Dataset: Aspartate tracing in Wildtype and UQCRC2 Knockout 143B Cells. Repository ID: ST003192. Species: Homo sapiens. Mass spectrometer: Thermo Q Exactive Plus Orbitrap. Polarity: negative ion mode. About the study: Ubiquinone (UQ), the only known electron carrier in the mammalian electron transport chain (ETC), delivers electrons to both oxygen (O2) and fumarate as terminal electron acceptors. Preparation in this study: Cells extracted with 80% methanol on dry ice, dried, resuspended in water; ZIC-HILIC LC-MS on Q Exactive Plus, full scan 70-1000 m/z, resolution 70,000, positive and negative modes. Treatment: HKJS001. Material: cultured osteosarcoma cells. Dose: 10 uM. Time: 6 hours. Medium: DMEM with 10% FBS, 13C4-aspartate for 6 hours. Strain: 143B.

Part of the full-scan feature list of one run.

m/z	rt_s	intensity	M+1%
77.968	548	2.9e4	-
267.072	548	2.9e4	-
169.985	548	2.9e4	-
290.060	548	2.5e4	-
248.983	548	2.5e4	-
150.055	548	2.4e4	-
548.114	548	2.4e4	-
287.037	548	8.5e4	13
321.984	548	3.8e4	-
303.023	548	3.2e4	-
342.969	548	2.6e4	-
154.011	549	1.3e5	-
158.024	549	4.3e4	-
116.034	549	4.0e4	-
250.020	549	3.5e4	-
308.098	549	2.4e4	-
251.976	549	2.4e4	-
113.034	549	2.4e4	-
231.955	549	5.1e4	-
632.267	549	3.9e4	29
398.985	549	3.7e4	-
233.978	549	2.8e4	-
618.252	549	2.5e4	40
172.009	551	8.7e4	-
365.048	551	5.0e4	-
141.054	551	4.5e4	-
133.086	551	2.9e4	-
526.132	551	2.8e4	-
156.138	551	2.8e4	-
259.022	551	1.3e5	-
288.005	551	4.2e4	-
255.250	551	2.4e4	-
313.044	552	1.4e5	14
192.017	552	1.1e5	-
80.964	552	1.1e5	-
157.128	552	6.3e4	-
303.035	552	6.1e4	-
517.112	552	6.0e4	16
304.038	552	5.0e4	-
214.070	552	4.7e4	-
